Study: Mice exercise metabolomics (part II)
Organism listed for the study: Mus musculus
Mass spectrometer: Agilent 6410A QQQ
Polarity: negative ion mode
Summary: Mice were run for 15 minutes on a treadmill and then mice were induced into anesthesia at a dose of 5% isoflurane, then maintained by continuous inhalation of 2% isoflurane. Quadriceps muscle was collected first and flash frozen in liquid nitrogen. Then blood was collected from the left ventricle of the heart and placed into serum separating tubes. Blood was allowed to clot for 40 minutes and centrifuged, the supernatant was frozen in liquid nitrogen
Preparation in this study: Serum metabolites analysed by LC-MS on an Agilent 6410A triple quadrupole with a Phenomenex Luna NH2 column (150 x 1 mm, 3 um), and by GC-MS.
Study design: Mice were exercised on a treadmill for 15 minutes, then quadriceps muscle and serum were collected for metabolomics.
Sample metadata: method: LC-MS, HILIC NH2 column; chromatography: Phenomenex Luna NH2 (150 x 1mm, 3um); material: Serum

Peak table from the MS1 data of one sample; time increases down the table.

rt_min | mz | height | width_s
20.42 | 333.804 | 7.6e2 | 48
20.44 | 198.959 | 1.0e3 | 11
20.44 | 143.112 | 8.1e2 | 8
20.44 | 456.834 | 7.7e2 | 7
20.44 | 186.978 | 7.4e2 | 5
20.46 | 433.301 | 1.2e3 | 9
20.46 | 212.933 | 9.9e2 | 23
20.46 | 370.872 | 9.3e2 | 5
20.46 | 115.079 | 7.7e2 | 62
20.47 | 337.902 | 1.9e3 | 80
20.47 | 157.125 | 1.3e3 | 34
20.47 | 176.050 | 1.3e3 | 4
20.47 | 290.912 | 1.0e3 | 18
20.47 | 156.948 | 1.0e3 | 16
20.47 | 397.871 | 9.1e2 | 19
20.49 | 173.964 | 1.8e3 | 8
20.49 | 325.021 | 1.2e3 | 6
20.49 | 501.265 | 7.2e2 | 8
20.51 | 257.926 | 1.6e3 | 21
20.51 | 255.824 | 1.6e3 | 11
20.51 | 414.877 | 7.8e2 | 28
20.51 | 372.978 | 7.3e2 | 18
20.51 | 250.983 | 7.2e2 | 8
20.52 | 174.957 | 1.9e3 | 21
20.52 | 313.911 | 1.6e3 | 25
20.52 | 338.899 | 1.4e3 | 29
20.52 | 176.046 | 1.3e3 | 8
20.52 | 474.842 | 1.2e3 | 10
20.52 | 442.873 | 8.9e2 | 55
20.56 | 635.360 | 7.5e2 | 7
20.57 | 160.844 | 1.6e3 | 10
20.57 | 274.884 | 1.2e3 | 63
20.57 | 880.023 | 8.4e2 | 94
20.57 | 1033.988 | 8.2e2 | 106
20.59 | 173.960 | 2.1e3 | 34
20.59 | 335.905 | 1.7e3 | 21
20.59 | 199.809 | 1.1e3 | 14
20.59 | 380.909 | 8.6e2 | 25
20.61 | 194.912 | 1.6e3 | 15
20.61 | 806.991 | 7.9e2 | 12
20.62 | 259.922 | 1.3e3 | 8
20.62 | 134.896 | 9.5e2 | 27
20.62 | 209.068 | 7.8e2 | 5
20.62 | 116.961 | 7.5e2 | 7
20.64 | 332.919 | 1.4e3 | 64
20.64 | 335.800 | 8.0e2 | 55
20.64 | 518.853 | 7.9e2 | 60
20.79 | 194.911 | 1.5e3 | 5
20.79 | 272.887 | 1.3e3 | 10
20.79 | 134.898 | 1.0e3 | 14
20.79 | 115.081 | 7.7e2 | 14
20.81 | 366.891 | 1.8e3 | 38
20.81 | 143.110 | 8.2e2 | 10
20.82 | 248.977 | 1.4e3 | 13
20.84 | 191.023 | 1.5e3 | 45
20.84 | 193.061 | 9.8e2 | 7
20.84 | 209.069 | 9.3e2 | 22
20.84 | 334.150 | 7.2e2 | 8
20.86 | 335.905 | 1.9e3 | 28
20.86 | 162.843 | 1.7e3 | 31
20.86 | 299.823 | 1.3e3 | 55
20.86 | 285.102 | 1.3e3 | 20
20.86 | 208.077 | 9.3e2 | 10
20.87 | 444.243 | 8.9e2 | 31
20.87 | 318.889 | 7.2e2 | 14
20.89 | 249.042 | 1.7e3 | 8
20.89 | 259.924 | 1.5e3 | 31
20.89 | 274.884 | 1.3e3 | 24
20.89 | 505.279 | 8.9e2 | 8
20.89 | 380.909 | 7.5e2 | 16
20.91 | 173.964 | 2.2e3 | 13
20.91 | 283.268 | 1.9e3 | 20
20.91 | 337.903 | 1.7e3 | 18
20.91 | 313.911 | 1.3e3 | 31
20.92 | 257.929 | 2.0e3 | 20
20.92 | 249.039 | 2.0e3 | 8
20.92 | 196.906 | 1.6e3 | 10
20.92 | 433.298 | 1.4e3 | 63
20.92 | 208.074 | 1.1e3 | 9
20.92 | 501.269 | 7.5e2 | 19
20.96 | 197.812 | 2.1e3 | 31
20.96 | 255.826 | 1.9e3 | 38
20.96 | 198.959 | 1.0e3 | 13
20.96 | 339.034 | 8.6e2 | 9
20.96 | 212.936 | 8.5e2 | 23
20.96 | 439.875 | 7.4e2 | 10
20.97 | 157.130 | 1.5e3 | 7
20.97 | 260.924 | 9.1e2 | 19
20.99 | 503.278 | 1.7e3 | 31
20.99 | 221.847 | 1.1e3 | 13
20.99 | 192.071 | 8.2e2 | 14
20.99 | 230.917 | 7.3e2 | 21
21.01 | 440.877 | 1.5e3 | 19
21.01 | 196.910 | 1.3e3 | 12
21.01 | 449.294 | 8.7e2 | 11
21.01 | 293.896 | 8.1e2 | 18
21.04 | 194.910 | 1.9e3 | 9
21.04 | 958.973 | 1.5e3 | 101
21.04 | 59.017 | 1.0e3 | 183
21.06 | 174.962 | 1.8e3 | 6
21.06 | 208.078 | 1.1e3 | 6
21.06 | 115.083 | 8.6e2 | 5
21.06 | 221.844 | 8.3e2 | 6
21.06 | 268.903 | 7.9e2 | 39
21.07 | 193.058 | 8.8e2 | 12
21.07 | 250.985 | 7.2e2 | 20
21.09 | 325.022 | 1.2e3 | 63
21.09 | 260.929 | 1.2e3 | 12
21.09 | 477.267 | 1.1e3 | 22
21.09 | 290.912 | 9.1e2 | 7
21.11 | 397.868 | 1.1e3 | 24
21.11 | 439.882 | 8.8e2 | 47
21.11 | 134.896 | 7.3e2 | 13
21.12 | 176.049 | 1.4e3 | 31
21.16 | 489.282 | 1.5e3 | 88
21.16 | 272.895 | 1.2e3 | 8
21.17 | 272.887 | 1.4e3 | 20
21.17 | 157.126 | 1.3e3 | 31
21.17 | 398.865 | 8.6e2 | 28
21.19 | 160.845 | 1.5e3 | 36
21.19 | 211.934 | 9.1e2 | 10
21.19 | 488.284 | 7.9e2 | 45
21.21 | 249.047 | 1.9e3 | 12
21.21 | 171.148 | 8.1e2 | 12
21.24 | 257.926 | 2.0e3 | 10
21.24 | 195.814 | 1.7e3 | 63
21.24 | 276.934 | 1.2e3 | 27
21.24 | 461.273 | 9.6e2 | 88
21.24 | 505.276 | 7.4e2 | 36
21.26 | 335.910 | 1.8e3 | 19
21.26 | 196.913 | 1.7e3 | 15
21.26 | 332.921 | 1.6e3 | 38
21.26 | 299.828 | 1.3e3 | 14
21.26 | 156.954 | 9.8e2 | 11
21.26 | 230.925 | 7.9e2 | 12
21.26 | 209.070 | 7.7e2 | 12
21.27 | 257.932 | 1.7e3 | 8
21.27 | 339.038 | 1.0e3 | 16
21.27 | 461.279 | 9.8e2 | 11
21.27 | 256.243 | 8.8e2 | 36
21.27 | 221.849 | 8.6e2 | 8
21.29 | 214.918 | 1.9e3 | 38
21.29 | 143.112 | 9.5e2 | 9
21.29 | 290.908 | 8.8e2 | 7
21.31 | 297.829 | 1.6e3 | 5
21.31 | 474.846 | 1.5e3 | 34
21.31 | 155.956 | 1.2e3 | 11
21.31 | 534.813 | 8.8e2 | 37
21.31 | 212.940 | 8.1e2 | 18
21.32 | 249.043 | 1.8e3 | 26
21.32 | 338.901 | 1.6e3 | 47
21.32 | 176.054 | 1.4e3 | 11
21.32 | 134.901 | 8.7e2 | 9
21.36 | 289.912 | 1.2e3 | 14
21.36 | 260.922 | 1.0e3 | 21
21.36 | 365.892 | 9.5e2 | 22
21.36 | 193.057 | 8.1e2 | 42
21.37 | 176.049 | 1.3e3 | 7
21.37 | 212.933 | 8.8e2 | 21
21.41 | 193.061 | 1.1e3 | 8
21.42 | 157.126 | 1.3e3 | 35
21.44 | 442.866 | 8.9e2 | 9
21.47 | 440.875 | 1.7e3 | 24
21.47 | 272.886 | 1.3e3 | 13
21.47 | 444.248 | 8.7e2 | 10
21.47 | 221.845 | 7.8e2 | 18
21.47 | 635.362 | 7.2e2 | 52
21.49 | 259.925 | 1.9e3 | 77
21.49 | 257.822 | 1.6e3 | 28
21.49 | 276.933 | 1.1e3 | 12
21.49 | 285.104 | 1.1e3 | 39
21.52 | 162.841 | 1.8e3 | 28
21.52 | 194.908 | 1.3e3 | 12
21.52 | 515.284 | 7.1e2 | 31
21.54 | 398.868 | 8.5e2 | 34
21.56 | 209.939 | 2.1e3 | 15
21.56 | 208.077 | 1.2e3 | 10
21.57 | 214.917 | 1.8e3 | 24
21.57 | 335.904 | 1.8e3 | 16
21.57 | 297.825 | 1.7e3 | 24
21.57 | 196.906 | 1.6e3 | 52
21.57 | 261.059 | 1.6e3 | 10
21.57 | 338.897 | 1.5e3 | 12
21.57 | 370.872 | 1.1e3 | 63
21.57 | 477.266 | 1.0e3 | 37
21.59 | 198.957 | 1.2e3 | 35
21.59 | 260.924 | 1.1e3 | 6
21.59 | 329.927 | 1.1e3 | 74
21.59 | 293.898 | 7.2e2 | 7
21.61 | 332.917 | 1.5e3 | 16
21.61 | 276.936 | 1.1e3 | 10
21.61 | 442.872 | 9.3e2 | 10
21.62 | 283.268 | 1.9e3 | 37
21.62 | 194.915 | 1.2e3 | 11
21.62 | 157.130 | 1.2e3 | 14
21.62 | 397.868 | 1.1e3 | 30
21.62 | 199.811 | 1.1e3 | 8
21.62 | 439.878 | 9.2e2 | 46
21.62 | 212.935 | 8.9e2 | 20
21.62 | 177.046 | 8.5e2 | 12
21.64 | 209.074 | 8.6e2 | 7
21.64 | 414.884 | 7.5e2 | 8
21.66 | 197.810 | 1.9e3 | 13
21.66 | 474.842 | 1.7e3 | 20
21.66 | 160.844 | 1.5e3 | 15
21.66 | 219.847 | 1.2e3 | 16
21.66 | 211.936 | 1.1e3 | 21
21.66 | 199.002 | 9.1e2 | 35
21.67 | 272.890 | 1.7e3 | 11
21.67 | 176.053 | 1.5e3 | 14
21.67 | 115.079 | 8.6e2 | 10
21.67 | 534.815 | 8.6e2 | 9
21.69 | 487.286 | 2.2e3 | 79
21.69 | 297.829 | 1.6e3 | 9
21.69 | 191.022 | 1.3e3 | 10
21.69 | 274.882 | 1.1e3 | 12
21.69 | 705.994 | 7.3e2 | 47
21.71 | 335.910 | 1.7e3 | 17
21.71 | 261.064 | 1.1e3 | 7
21.72 | 257.930 | 2.2e3 | 14
21.72 | 338.903 | 1.2e3 | 7
21.72 | 289.916 | 1.1e3 | 18
21.72 | 456.834 | 8.1e2 | 65
21.72 | 134.895 | 7.5e2 | 20
21.72 | 177.045 | 7.2e2 | 5
21.76 | 119.033 | 2.0e3 | 8
21.76 | 155.950 | 1.5e3 | 63
21.76 | 209.069 | 8.5e2 | 24
21.76 | 352.861 | 8.1e2 | 63
21.76 | 441.875 | 7.9e2 | 59
21.77 | 276.934 | 1.4e3 | 19
21.77 | 331.921 | 1.1e3 | 50
21.79 | 310.904 | 2.2e3 | 10
21.79 | 285.052 | 8.4e2 | 15
21.81 | 335.902 | 1.8e3 | 4
21.81 | 261.057 | 1.3e3 | 4
21.81 | 199.003 | 9.3e2 | 15
21.82 | 209.936 | 2.0e3 | 18
21.82 | 398.864 | 8.7e2 | 13
21.82 | 442.867 | 8.3e2 | 9
21.84 | 186.977 | 9.8e2 | 64
21.86 | 318.891 | 9.7e2 | 55
21.87 | 310.910 | 2.1e3 | 7
21.89 | 289.911 | 1.3e3 | 15
21.89 | 274.884 | 9.7e2 | 7
21.94 | 335.903 | 2.3e3 | 14
21.94 | 299.822 | 1.3e3 | 18
21.96 | 290.912 | 1.0e3 | 22
21.96 | 177.050 | 7.9e2 | 9
21.97 | 440.876 | 1.8e3 | 26
21.97 | 268.901 | 8.4e2 | 8
21.99 | 338.899 | 1.6e3 | 20
21.99 | 191.025 | 1.3e3 | 40
21.99 | 331.927 | 1.1e3 | 12
21.99 | 352.864 | 8.6e2 | 28
22.01 | 366.895 | 1.5e3 | 19
22.02 | 174.962 | 1.9e3 | 17
22.02 | 160.846 | 1.6e3 | 70
22.02 | 156.949 | 1.1e3 | 89
22.02 | 1040.050 | 8.2e2 | 7
22.04 | 311.914 | 1.8e3 | 36
22.04 | 194.917 | 1.3e3 | 19
22.04 | 260.922 | 1.3e3 | 10
22.04 | 285.103 | 1.2e3 | 7
22.04 | 370.875 | 1.0e3 | 22
22.04 | 398.868 | 1.0e3 | 21
22.04 | 143.112 | 9.4e2 | 51
22.04 | 116.968 | 7.6e2 | 15
22.06 | 171.142 | 8.0e2 | 7
22.07 | 197.811 | 2.1e3 | 36
22.07 | 199.002 | 1.2e3 | 20
22.07 | 456.835 | 7.9e2 | 23
22.09 | 297.825 | 1.8e3 | 49
22.09 | 260.926 | 1.1e3 | 8
22.09 | 433.299 | 8.8e2 | 30
22.11 | 982.996 | 1.7e3 | 103
22.11 | 276.938 | 1.3e3 | 8
22.11 | 354.961 | 8.2e2 | 18
22.12 | 214.919 | 1.8e3 | 35
22.12 | 176.051 | 1.5e3 | 10
22.12 | 299.825 | 1.2e3 | 8
22.12 | 256.241 | 7.5e2 | 36
22.14 | 283.270 | 1.8e3 | 17
22.14 | 263.056 | 7.7e2 | 42
22.14 | 259.818 | 7.3e2 | 24
22.16 | 285.105 | 1.3e3 | 23
22.16 | 230.919 | 8.6e2 | 39
22.17 | 338.903 | 1.6e3 | 11
22.17 | 157.128 | 1.2e3 | 39
22.19 | 380.908 | 1.0e3 | 60
22.21 | 195.815 | 1.7e3 | 109
22.21 | 196.907 | 1.4e3 | 11
22.21 | 260.923 | 1.3e3 | 18
22.21 | 365.894 | 7.8e2 | 52
22.22 | 209.939 | 2.1e3 | 43
22.22 | 255.824 | 1.6e3 | 5
22.22 | 299.822 | 1.1e3 | 14
22.26 | 268.907 | 7.4e2 | 30
22.27 | 199.807 | 1.1e3 | 6
22.29 | 337.902 | 2.2e3 | 40
22.29 | 313.912 | 1.4e3 | 24
22.32 | 294.893 | 1.1e3 | 14
22.36 | 274.885 | 1.3e3 | 16
22.36 | 276.938 | 1.2e3 | 16
22.36 | 325.022 | 1.1e3 | 39
22.36 | 534.812 | 1.0e3 | 52
22.36 | 433.299 | 9.0e2 | 36
22.37 | 310.906 | 2.2e3 | 56
22.37 | 289.910 | 1.0e3 | 13
22.37 | 174.063 | 7.8e2 | 39
22.39 | 331.925 | 1.0e3 | 11
22.39 | 248.978 | 8.5e2 | 7
22.39 | 432.941 | 7.3e2 | 27
22.39 | 253.026 | 7.1e2 | 18
22.41 | 370.873 | 1.1e3 | 43
22.41 | 398.870 | 9.5e2 | 11
22.42 | 96.974 | 7.5e2 | 16
22.44 | 283.268 | 2.1e3 | 66
22.44 | 199.005 | 1.5e3 | 18
22.44 | 290.910 | 9.9e2 | 29
22.44 | 299.827 | 9.7e2 | 12
22.44 | 221.846 | 8.3e2 | 44
22.44 | 186.979 | 8.1e2 | 13
22.46 | 255.829 | 1.5e3 | 7
22.46 | 475.844 | 1.1e3 | 61
22.46 | 543.968 | 8.3e2 | 9
22.46 | 177.046 | 7.2e2 | 7
22.47 | 442.016 | 1.1e3 | 12
22.49 | 198.961 | 1.2e3 | 9
22.51 | 335.907 | 2.1e3 | 43
22.52 | 176.049 | 1.6e3 | 28
22.52 | 194.937 | 7.2e2 | 8
22.54 | 191.023 | 1.1e3 | 10
22.54 | 263.057 | 8.5e2 | 11
22.54 | 522.992 | 7.5e2 | 4
22.56 | 397.868 | 1.4e3 | 45
22.56 | 194.909 | 1.2e3 | 10
22.56 | 156.947 | 1.0e3 | 12
22.56 | 134.898 | 9.6e2 | 22
22.57 | 197.810 | 2.1e3 | 10
22.57 | 313.912 | 1.5e3 | 7
22.57 | 260.921 | 1.4e3 | 10
22.57 | 285.100 | 1.1e3 | 11
22.57 | 477.264 | 7.9e2 | 39
22.61 | 255.827 | 1.4e3 | 84
22.61 | 414.880 | 1.4e3 | 72
22.61 | 276.935 | 1.3e3 | 11
22.61 | 199.809 | 1.1e3 | 16
22.61 | 299.823 | 1.0e3 | 6
22.61 | 259.821 | 7.7e2 | 51
22.61 | 294.890 | 7.6e2 | 20
22.62 | 209.072 | 9.3e2 | 10
22.64 | 196.907 | 1.5e3 | 17
22.64 | 193.059 | 1.1e3 | 54
22.64 | 325.020 | 1.1e3 | 11
22.64 | 412.831 | 7.3e2 | 19
22.66 | 285.107 | 1.2e3 | 12
22.67 | 155.951 | 1.6e3 | 57
22.67 | 325.025 | 1.2e3 | 18
22.67 | 156.954 | 1.0e3 | 10
22.67 | 299.828 | 1.0e3 | 9
22.69 | 297.828 | 1.5e3 | 16
22.69 | 475.846 | 1.1e3 | 74
22.69 | 372.972 | 8.3e2 | 12
22.69 | 171.144 | 7.6e2 | 14
22.71 | 440.876 | 2.0e3 | 35
22.71 | 289.913 | 1.3e3 | 47
22.71 | 256.241 | 8.0e2 | 38
22.72 | 176.052 | 1.6e3 | 8
22.72 | 199.812 | 7.8e2 | 11
22.74 | 249.042 | 2.0e3 | 75
22.74 | 157.128 | 1.3e3 | 43
22.74 | 352.866 | 1.0e3 | 14
22.74 | 209.073 | 7.9e2 | 5
22.76 | 230.921 | 1.1e3 | 28
22.76 | 152.942 | 7.4e2 | 34
22.77 | 196.910 | 1.6e3 | 9
22.77 | 276.940 | 1.3e3 | 14
22.77 | 352.862 | 9.8e2 | 25
22.77 | 350.865 | 7.5e2 | 30
22.79 | 442.876 | 1.0e3 | 10
22.79 | 191.025 | 9.6e2 | 7
22.79 | 211.940 | 7.6e2 | 10
22.84 | 311.913 | 1.9e3 | 20
22.86 | 293.897 | 8.5e2 | 26
22.86 | 442.869 | 7.9e2 | 14
22.87 | 366.891 | 1.7e3 | 126
22.87 | 338.901 | 1.7e3 | 52
22.87 | 255.824 | 1.3e3 | 8
22.87 | 96.974 | 7.9e2 | 23
22.91 | 199.004 | 1.7e3 | 26
22.91 | 177.045 | 9.9e2 | 49
22.91 | 318.890 | 9.4e2 | 21
22.92 | 313.913 | 1.5e3 | 35
22.92 | 285.103 | 1.3e3 | 30
22.92 | 274.886 | 1.2e3 | 43
22.92 | 395.874 | 1.2e3 | 22
22.92 | 290.910 | 9.8e2 | 24
22.92 | 209.067 | 7.8e2 | 13
22.96 | 958.974 | 1.3e3 | 48
